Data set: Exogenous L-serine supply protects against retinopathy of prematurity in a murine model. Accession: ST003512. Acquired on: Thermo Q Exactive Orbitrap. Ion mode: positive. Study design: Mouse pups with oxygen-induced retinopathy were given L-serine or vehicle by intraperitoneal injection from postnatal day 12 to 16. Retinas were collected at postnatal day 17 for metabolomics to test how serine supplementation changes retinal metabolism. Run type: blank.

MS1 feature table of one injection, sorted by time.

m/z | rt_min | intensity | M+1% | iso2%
170.1533 | 0.53 | 9.1e3 | - | -
202.1078 | 0.53 | 7.7e3 | - | -
240.0000 | 0.53 | 6.5e3 | - | -
114.1133 | 0.55 | 9.0e3 | - | -
113.0458 | 0.55 | 8.5e3 | - | -
244.1898 | 0.55 | 6.6e3 | - | -
339.2883 | 0.55 | 6.4e3 | - | -
355.9331 | 0.55 | 5.9e3 | - | -
84.0448 | 0.57 | 4.9e4 | - | -
120.0475 | 0.57 | 1.3e4 | - | -
74.1087 | 0.57 | 1.3e4 | - | -
391.2830 | 0.57 | 1.0e4 | - | -
247.1656 | 0.57 | 7.3e3 | - | -
680.4788 | 0.57 | 6.8e3 | - | -
191.0727 | 0.59 | 7.1e3 | - | -
372.1492 | 0.59 | 6.8e3 | - | -
368.4238 | 0.59 | 6.6e3 | - | -
200.0577 | 0.61 | 6.4e3 | - | -
146.9482 | 0.63 | 1.5e4 | - | -
140.0703 | 0.63 | 6.1e3 | - | -
121.0759 | 0.66 | 8.1e3 | - | -
399.3457 | 0.66 | 6.4e3 | - | -
129.0544 | 0.68 | 6.7e3 | - | -
191.0538 | 0.72 | 1.4e4 | - | -
199.9845 | 0.72 | 6.2e3 | - | -
258.9747 | 0.72 | 6.1e3 | - | -
415.2102 | 0.75 | 7.8e3 | - | -
99.0749 | 0.75 | 6.9e3 | - | -
171.0997 | 0.75 | 5.9e3 | - | -
89.0349 | 0.77 | 1.6e4 | - | -
103.0504 | 0.77 | 1.5e4 | - | -
144.0765 | 0.77 | 9.7e3 | - | -
183.1009 | 0.77 | 7.2e3 | - | -
224.0440 | 0.77 | 6.3e3 | - | -
252.9961 | 0.77 | 6.0e3 | - | -
515.4113 | 0.79 | 8.8e3 | - | -
112.0394 | 0.79 | 8.2e3 | - | -
147.0759 | 0.79 | 6.3e3 | - | -
265.0024 | 0.81 | 1.1e4 | - | -
144.9497 | 0.83 | 3.9e4 | - | -
146.9471 | 0.83 | 1.8e4 | - | -
114.0691 | 0.83 | 9.5e3 | - | -
103.1231 | 0.83 | 9.1e3 | - | -
271.2256 | 0.85 | 7.1e3 | - | -
279.1006 | 0.85 | 6.5e3 | - | -
145.9788 | 0.88 | 2.7e4 | - | -
396.9148 | 0.88 | 1.6e4 | - | -
379.2368 | 0.88 | 9.7e3 | - | -
279.0106 | 0.88 | 7.0e3 | - | -
204.0430 | 0.90 | 9.0e3 | - | -
150.0262 | 0.90 | 6.6e3 | - | -
172.0418 | 0.90 | 5.9e3 | - | -
169.1329 | 0.94 | 7.5e3 | - | -
91.0506 | 0.96 | 1.2e4 | - | -
103.0504 | 0.96 | 7.7e3 | - | -
121.1011 | 0.98 | 6.9e3 | - | -
88.4611 | 0.98 | 5.9e3 | - | -
273.0597 | 1.03 | 9.7e3 | - | -
179.9772 | 1.03 | 6.9e3 | - | -
184.0598 | 1.03 | 6.0e3 | - | -
130.0496 | 1.03 | 5.9e3 | - | -
172.0418 | 1.05 | 7.3e3 | - | -
152.0701 | 1.05 | 6.1e3 | - | -
316.2834 | 1.07 | 6.7e3 | - | -
309.2260 | 1.07 | 5.9e3 | - | -
257.9541 | 1.09 | 9.8e3 | - | -
74.0856 | 1.09 | 8.3e3 | - | -
144.1380 | 1.09 | 6.5e3 | - | -
156.1491 | 1.09 | 6.1e3 | - | -
212.1637 | 1.12 | 6.3e3 | - | -
292.0697 | 1.12 | 5.9e3 | - | -
254.9743 | 1.14 | 1.1e4 | - | -
104.0371 | 1.14 | 1.1e4 | - | -
474.8923 | 1.14 | 9.2e3 | - | -
664.4552 | 1.14 | 6.5e3 | - | -
145.0132 | 1.16 | 4.0e4 | - | -
147.0121 | 1.16 | 1.8e4 | - | -
313.2725 | 1.16 | 1.5e4 | - | -
311.2612 | 1.16 | 8.6e3 | - | -
124.1119 | 1.16 | 7.1e3 | - | -
680.4782 | 1.16 | 7.1e3 | - | -
152.1065 | 1.16 | 6.9e3 | - | -
638.5704 | 1.16 | 6.9e3 | - | -
259.1894 | 1.16 | 6.4e3 | - | -
147.9769 | 1.18 | 1.4e4 | - | -
154.0857 | 1.18 | 1.0e4 | - | -
84.6928 | 1.20 | 6.9e3 | - | -
139.0974 | 1.23 | 2.3e4 | - | -
197.1025 | 1.23 | 1.7e4 | - | -
74.1087 | 1.27 | 1.0e4 | - | -
114.1139 | 1.27 | 6.9e3 | - | -
259.1166 | 1.31 | 6.3e3 | - | -
230.0490 | 1.33 | 1.0e4 | - | -
447.3949 | 1.33 | 1.0e4 | - | -
469.9368 | 1.33 | 9.1e3 | - | -
310.1305 | 1.33 | 8.0e3 | - | -
263.0805 | 1.33 | 7.4e3 | - | -
355.9329 | 1.33 | 7.3e3 | - | -
751.5635 | 1.33 | 7.0e3 | - | -
222.0240 | 1.36 | 6.9e3 | - | -
